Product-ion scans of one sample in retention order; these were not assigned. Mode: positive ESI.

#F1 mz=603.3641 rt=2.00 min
>30%:
301.1430, 325.2131, 603.3629
10-30%:
325.3584, 532.3429, 544.2602, 545.3452
<10%:
59.0589, 101.1084, 435.1539, 435.1878, 543.2013, 544.3368, 545.3094, 545.3839, 547.3763, 554.3385, 559.2191

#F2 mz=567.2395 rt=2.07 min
>30%:
567.2400
10-30%:
59.0623
<10%:
104.1089, 185.0728, 403.2799, 447.2763, 451.2202, 507.2955, 508.2473, 508.3838, 509.3709, 509.3909, 525.2456, 526.2489, 526.2720, 532.3333, 549.4426, 565.7025

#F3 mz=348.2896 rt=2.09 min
>30%:
348.2946
10-30%:
307.1932, 307.2655, 313.2697, 313.2885, 331.0043, 331.2724
<10%:
98.9829, 98.9869, 151.0968, 176.9908, 235.1483, 252.9921, 254.9929, 307.2069, 331.0187, 331.2160, 331.2913

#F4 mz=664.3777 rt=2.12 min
>30%:
184.0717, 531.2698, 647.3574
10-30%:
132.1351, 295.1163, 517.2245, 535.2369, 647.2148
<10%:
132.1148, 133.0993, 134.1138, 219.1751, 263.1372, 265.1028, 379.0922, 535.2139, 647.3151, 662.3296

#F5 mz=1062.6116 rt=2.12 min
>30%:
532.3361, 1062.6001
<10%:
473.2585, 531.3480, 553.2611, 554.2590, 1002.4707

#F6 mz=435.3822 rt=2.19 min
>30%:
229.0009, 379.0901, 435.3760
10-30%:
59.0620, 399.3330
<10%:
57.0718, 59.0723, 147.0190, 183.0345, 194.0526, 281.1311, 301.1522, 322.0275, 323.0329, 337.1727, 337.1880, 347.2822, 381.3140

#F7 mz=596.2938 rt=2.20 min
>30%:
596.2878
10-30%:
88.1119, 317.1181, 318.1212, 536.2047, 536.2603, 537.2892, 552.1891
<10%:
184.0726, 280.2290, 317.1792, 318.2220, 385.3461, 536.1443, 536.1802, 537.3102, 538.3672, 543.4404

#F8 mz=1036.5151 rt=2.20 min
>30%:
531.2739, 548.3006, 1036.5117
<10%:
119.0845, 397.1996, 411.1799

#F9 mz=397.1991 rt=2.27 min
>30%:
296.1974
10-30%:
295.1936, 356.2184, 397.2001
<10%:
119.0854, 314.2063, 315.1620, 337.2190, 355.2209, 356.1844, 380.2957

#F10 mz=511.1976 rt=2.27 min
>30%:
511.1965
10-30%:
455.1381
<10%:
86.0979, 104.1069, 105.1100, 166.0680, 184.0733, 185.0754, 293.1926, 325.2233, 451.1783, 476.2335, 493.3512, 494.2288

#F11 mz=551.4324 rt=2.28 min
>30%:
184.0732, 295.1948, 534.2850
10-30%:
119.0854
<10%:
120.0891, 121.0898, 135.0797, 185.0743, 237.1656, 265.1360, 309.1335, 310.1293, 313.2100, 400.2164, 439.1371, 492.2995, 533.3286

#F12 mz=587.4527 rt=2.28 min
>30%:
59.0614, 372.2316, 374.2400, 429.2611
10-30%:
319.1850, 373.2295, 374.2253, 388.2540, 428.7605, 459.3060, 527.2429, 552.5088, 557.3831
<10%:
178.1224, 325.2183, 458.8176, 552.3495

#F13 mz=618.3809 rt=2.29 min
>30%:
618.3815
10-30%:
88.1129
<10%:
499.1644, 500.1459, 531.2779, 546.3636, 547.3505, 557.4532, 558.1763, 558.4385, 558.4664, 559.1635, 576.4585, 577.3901, 577.4434, 616.1887, 616.3919

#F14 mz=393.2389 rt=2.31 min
>30%:
311.1736, 393.2410
10-30%:
309.1624, 310.1667
<10%:
59.0611, 149.0233, 150.0228, 151.0239, 206.0954, 281.1786, 295.1698, 310.1907, 311.2553, 333.1575, 333.2245, 352.1927, 352.2152, 375.2736

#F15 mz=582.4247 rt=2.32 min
>30%:
524.3723
10-30%:
184.0729, 582.4265
<10%:
104.1067, 506.3620

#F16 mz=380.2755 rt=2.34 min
>30%:
102.1282
10-30%:
149.0235, 279.1574, 279.2154
<10%:
60.0840, 100.1093, 195.1227, 205.0898, 251.0441, 256.9697, 264.2665, 279.0912, 279.1706, 297.2315, 321.2252, 339.2864, 345.1859, 363.3158

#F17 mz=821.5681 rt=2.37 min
>30%:
546.3494, 821.5630
10-30%:
487.2922, 547.3490, 554.3337
<10%:
104.1058, 525.3684, 547.3716, 554.3486, 565.3351, 572.3621, 572.3884, 573.3873, 682.4666, 737.4523, 761.2454, 761.5005, 803.5188

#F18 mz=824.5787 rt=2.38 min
>30%:
546.3533, 824.5735
10-30%:
465.2373, 487.2772
<10%:
524.3639, 568.3323

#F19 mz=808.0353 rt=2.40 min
>30%:
546.3554
10-30%:
487.2799, 808.0331
<10%:
547.3594

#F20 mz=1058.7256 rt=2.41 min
>30%:
1047.7367, 1058.7249
10-30%:
524.3728
<10%:
487.2841, 525.3715, 546.3531, 1048.7339

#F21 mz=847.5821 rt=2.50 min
>30%:
546.3568, 847.5745
<10%:
104.1088, 184.0733, 185.0802, 262.0760, 487.2821, 547.3630, 562.3300, 562.3494, 565.3217, 569.2221, 706.4477, 763.4567, 816.5015, 829.5332

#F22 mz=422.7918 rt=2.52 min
>30%:
321.2108, 422.7899
10-30%:
184.0730, 322.2106, 381.2484
<10%:
104.1128, 112.9921, 162.9455, 195.1276, 236.9881, 240.1078, 282.1643, 287.1232, 296.0572, 323.2248, 381.2204, 382.2344, 405.3056

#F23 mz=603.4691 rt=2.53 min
>30%:
321.2107, 603.4682

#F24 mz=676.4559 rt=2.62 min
>30%:
616.1768, 676.4551
<10%:
184.0718, 557.1605

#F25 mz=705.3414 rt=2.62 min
>30%:
705.3480
<10%:
69.0444, 184.0689, 604.3235, 604.5629, 616.1698, 616.2058, 645.1487, 645.3090, 645.3412, 646.3369, 663.3225, 664.2971, 687.3169

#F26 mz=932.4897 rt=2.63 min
>30%:
637.3082, 654.3338
10-30%:
932.4778
<10%:
279.1601, 581.2404

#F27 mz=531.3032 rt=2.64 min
>30%:
119.0855
10-30%:
133.0646, 263.1289, 397.2007, 411.1819
<10%:
135.0799, 235.1473, 237.1632, 243.1023, 279.1231, 307.1177, 529.5901

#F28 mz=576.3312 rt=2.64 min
>30%:
531.2777, 576.3329
10-30%:
119.0858, 263.1301, 397.2043
<10%:
133.0630, 184.0724, 205.0892, 235.1449, 237.1651, 243.1094, 279.1631, 280.1633, 281.1622, 307.1180, 411.1839, 517.2758

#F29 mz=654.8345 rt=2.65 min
>30%:
581.2451, 637.3077, 638.3117
10-30%:
525.1821, 582.2493
<10%:
337.0236, 393.0876, 469.1207, 526.1838

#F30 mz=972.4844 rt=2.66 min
>30%:
637.3082, 654.3356, 972.4865
10-30%:
581.2457
<10%:
638.3137, 655.3405

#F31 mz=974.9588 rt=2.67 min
>30%:
637.3071, 659.2898, 974.9658
10-30%:
581.2421, 654.3335
<10%:
638.3125, 639.3167, 640.3213, 660.2925, 966.4526

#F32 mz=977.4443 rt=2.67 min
>30%:
659.2882, 977.4413
<10%:
639.3152, 660.2930

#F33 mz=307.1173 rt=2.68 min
>30%:
263.0200
10-30%:
88.1110, 127.0830, 290.3049
<10%:
128.9562

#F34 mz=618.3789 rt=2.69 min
>30%:
618.3797
10-30%:
88.1134
<10%:
88.0776, 119.0850, 133.0631, 307.1305, 397.2047, 411.1925, 531.2758, 545.1495, 558.1769, 559.1771, 560.3694, 601.2893, 601.3192, 616.4047

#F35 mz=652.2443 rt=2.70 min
>30%:
635.2928
10-30%:
184.0735
<10%:
637.2982, 643.3171, 644.3133

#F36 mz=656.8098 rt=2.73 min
>30%:
583.2502, 637.3077, 639.3134
10-30%:
581.2418, 654.3302, 656.8095
<10%:
393.0804, 525.1788, 526.1876, 527.1876, 582.2541, 638.3094, 640.3062, 640.3329, 648.3018

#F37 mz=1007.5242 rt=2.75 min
>30%:
369.2966, 370.3000, 371.3042, 637.3039, 724.4161, 1007.5317
10-30%:
637.3331, 638.3117, 654.3184, 947.3729, 947.5093, 947.5510
<10%:
371.1888, 654.3540, 659.2709, 659.2919, 695.3462, 947.4669

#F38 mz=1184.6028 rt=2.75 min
>30%:
531.2750, 1184.6033
10-30%:
548.3019, 637.3079
<10%:
119.0851, 397.2018, 411.1812, 654.3336

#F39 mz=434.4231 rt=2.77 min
>30%:
88.1123, 417.2168, 434.4169
<10%:
119.0853, 120.0901, 135.0778, 156.1101, 211.0741, 322.0349, 349.1904, 349.2070, 378.1185, 381.3080, 393.2115, 399.2557, 399.3026, 399.3418, 416.3117

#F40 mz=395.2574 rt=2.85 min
>30%:
321.2092, 395.2566
10-30%:
377.1322
<10%:
59.0618, 102.1309, 117.1028, 117.1436, 195.1144, 217.0512, 261.0361, 377.1170

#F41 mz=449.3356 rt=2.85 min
>30%:
59.0628, 449.3396
<10%:
284.9288

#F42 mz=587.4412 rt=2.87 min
>30%:
587.4462
10-30%:
552.5204, 570.3321
<10%:
59.0654, 528.2941

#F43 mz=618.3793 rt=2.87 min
>30%:
618.3775
10-30%:
88.1128
<10%:
88.0760, 119.0866, 397.2021, 400.1955, 411.1794, 455.3483, 499.1522, 501.2938, 531.2633, 531.2905, 545.1653, 558.1574, 559.1708, 560.3709, 562.2762, 616.4175

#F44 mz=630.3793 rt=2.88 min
>30%:
531.2787, 630.3803
10-30%:
100.1125
<10%:
119.0868, 133.0621, 237.1719, 243.1063, 263.1263, 263.1426, 307.1216, 397.2052, 411.1801, 483.3720, 531.3284, 568.1467, 568.1954, 595.4305, 613.4460

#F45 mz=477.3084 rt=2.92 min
>30%:
59.0617, 403.2067, 415.0375, 417.2246, 460.2725
10-30%:
88.1101, 128.9561, 133.0811, 180.9822, 199.1768, 301.1388, 326.9804, 372.9445, 395.2572, 403.2274, 417.2421, 435.1646, 435.2485

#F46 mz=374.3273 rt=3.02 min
>30%:
265.2519, 339.2888, 357.3005
10-30%:
121.1003, 135.1172, 247.2411, 283.2651
<10%:
55.0577, 69.0708, 83.0870, 88.1140, 111.1165, 149.1313, 153.1252, 191.1787, 293.2413

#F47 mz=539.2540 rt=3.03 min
>30%:
539.2571
10-30%:
159.0804, 521.3779
<10%:
104.1062, 129.0754, 175.0138, 184.0675, 185.0780, 231.0811, 253.1201, 261.1046, 261.1167, 281.0459, 322.9120, 453.2833, 481.2820, 483.1572, 483.2051

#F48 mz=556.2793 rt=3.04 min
>30%:
357.0682, 373.1019, 539.2545
10-30%:
159.0776, 223.0677, 281.0577, 283.0491, 355.0736, 371.0996, 483.2075
<10%:
175.0153, 225.0624, 268.0128, 268.9992, 299.0905, 356.0643, 372.1133, 539.1657

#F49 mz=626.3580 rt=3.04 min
>30%:
626.3629
10-30%:
88.1130
<10%:
369.3488, 567.2542, 609.4225, 609.4643

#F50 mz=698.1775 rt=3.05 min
>30%:
638.1599, 698.1849
10-30%:
521.1354, 594.1716
<10%:
515.3739, 656.1603, 656.1902

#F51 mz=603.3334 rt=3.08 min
>30%:
603.3316
10-30%:
435.1695
<10%:
59.0621, 183.0408, 184.0745, 228.9994, 325.2620, 379.1098, 389.3512, 435.1928, 439.2084, 545.2593, 545.2908, 585.4421, 586.3133, 586.3883

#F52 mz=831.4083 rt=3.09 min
>30%:
553.2568
10-30%:
301.1421, 831.4146

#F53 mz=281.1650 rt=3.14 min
>30%:
149.0228, 150.0250, 151.0277
10-30%:
207.0919, 281.1638
<10%:
121.0275, 122.0319, 123.0340, 205.0825, 206.0895, 239.1440

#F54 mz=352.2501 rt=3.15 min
>30%:
74.0976, 352.2516
10-30%:
334.3017
<10%:
59.0614, 149.0240, 149.0404, 205.0829, 279.0962, 282.1883, 335.1876, 335.3050

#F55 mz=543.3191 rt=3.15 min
>30%:
439.2036, 543.3270
10-30%:
59.0626
<10%:
88.1079, 129.0960, 225.0007, 265.1390, 439.2402, 457.2023, 483.1667, 483.2073, 483.2390

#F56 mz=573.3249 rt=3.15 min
>30%:
573.3271
10-30%:
161.1314
<10%:
59.0630, 119.0867, 133.0664, 133.0994, 263.1316, 277.2348, 295.1462, 301.1371, 307.1298, 411.1801, 439.2579, 511.1796, 511.1956, 538.4492, 555.4202, 556.4396

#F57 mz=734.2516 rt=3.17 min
>30%:
616.1770
10-30%:
674.2336, 734.2433
<10%:
594.1785, 638.1520, 674.1921, 674.5291

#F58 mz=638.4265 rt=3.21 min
>30%:
638.4279
10-30%:
59.0622
<10%:
184.0709, 313.2734, 525.1839, 526.1822, 564.2101, 582.2480, 621.3156, 636.3762

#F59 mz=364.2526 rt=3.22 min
>30%:
323.2241, 329.2958, 347.3069
<10%:
253.2518, 254.2548, 255.2570, 327.2888, 328.2943, 341.2426, 346.3055

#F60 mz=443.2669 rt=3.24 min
>30%:
309.2098, 323.2256, 383.2473, 443.2632
<10%:
324.2265, 327.2180, 341.2352, 401.2541

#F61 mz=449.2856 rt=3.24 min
>30%:
367.2807, 449.2884
10-30%:
59.0620, 389.2597
<10%:
104.9919, 307.2499, 315.2300, 414.3290

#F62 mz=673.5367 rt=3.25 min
>30%:
329.2424, 673.5340
10-30%:
367.2803
<10%:
389.2640

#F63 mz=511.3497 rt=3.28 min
>30%:
511.3526
10-30%:
59.0612, 476.2270, 494.2349
<10%:
184.0648, 233.0717, 293.1824, 293.1964, 325.2157, 325.2412, 367.2739, 369.3257, 370.3481, 415.2462, 415.3181, 467.1973, 476.4096, 493.3485

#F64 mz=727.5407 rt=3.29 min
>30%:
667.5189
10-30%:
309.2109, 443.2703
<10%:
323.2262, 383.2505, 607.4968, 668.4075

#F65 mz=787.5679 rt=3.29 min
>30%:
443.2676, 787.5573
10-30%:
667.5255, 727.5411
<10%:
184.0737, 309.2081, 383.2365, 383.2541, 401.2533, 461.2704, 503.2074, 635.4832, 653.5085, 668.5165, 727.3638, 727.4445, 727.4722, 727.5779

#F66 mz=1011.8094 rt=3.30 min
>30%:
667.5178, 1011.8193
<10%:
309.2080, 383.2529, 653.4860, 727.4540, 727.5353, 727.5792, 951.6180, 951.6602, 951.7082, 1008.5852

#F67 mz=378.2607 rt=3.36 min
>30%:
100.1121, 378.2653
10-30%:
83.0874, 179.1256, 361.3293
<10%:
73.0648, 89.0624, 117.0940, 133.0851, 149.0294, 149.0363, 151.0941, 179.1451, 219.1693, 256.9604, 279.0954, 343.2230, 361.2177

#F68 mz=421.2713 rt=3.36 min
>30%:
169.0249, 421.2752
10-30%:
113.0008, 143.1180, 301.1437, 361.1500, 380.2279
<10%:
88.1149, 143.1537, 183.2048, 285.9632, 338.9767, 339.1945, 356.0804, 386.3247, 386.3441, 404.2958

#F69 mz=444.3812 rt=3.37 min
>30%:
59.0626, 444.3766
<10%:
59.0911, 74.0996, 123.1175, 185.1118, 185.1179, 301.1458, 310.2197, 323.2303, 324.2251, 324.2404, 384.2495, 384.2693, 427.2243, 427.2433, 427.3381, 427.3741

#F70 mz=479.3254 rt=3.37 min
>30%:
88.1123, 479.3240
10-30%:
59.0629, 89.1153
<10%:
88.0769, 415.3732, 443.3592, 461.3820, 461.3997

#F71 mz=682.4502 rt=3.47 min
>30%:
682.4567
10-30%:
637.3467, 665.3411
<10%:
59.0621, 119.0845, 133.0630, 237.1614, 307.1127, 411.1858, 531.2650, 531.2939, 600.4169, 609.2808, 614.1848, 622.1866, 636.1801, 637.3060, 638.2098

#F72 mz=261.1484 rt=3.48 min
>30%:
98.9772, 158.9978, 160.0371
10-30%:
59.0628, 99.9801, 156.1049, 159.9980, 160.0085, 200.9863, 201.0634, 226.1815, 232.1724, 244.1490
<10%:
200.0330

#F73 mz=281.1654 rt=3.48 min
>30%:
149.0217, 150.0257, 151.0277
10-30%:
206.0877, 207.0916, 281.1664
<10%:
65.0413, 121.0303, 122.0310, 123.0303, 205.0862

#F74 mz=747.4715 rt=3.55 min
>30%:
506.1931, 562.2592, 618.3157, 674.3798, 747.4747
10-30%:
730.4464
<10%:
177.0899, 184.0741, 276.1027, 294.1115, 382.1438, 400.1478, 438.2030, 456.2152, 544.2416, 600.2938, 616.1761, 745.1130

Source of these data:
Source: Mus musculus
Treatment: control diet
Time: 24 weeks of age
Strain: C57BL/6
Material: plasma
Title: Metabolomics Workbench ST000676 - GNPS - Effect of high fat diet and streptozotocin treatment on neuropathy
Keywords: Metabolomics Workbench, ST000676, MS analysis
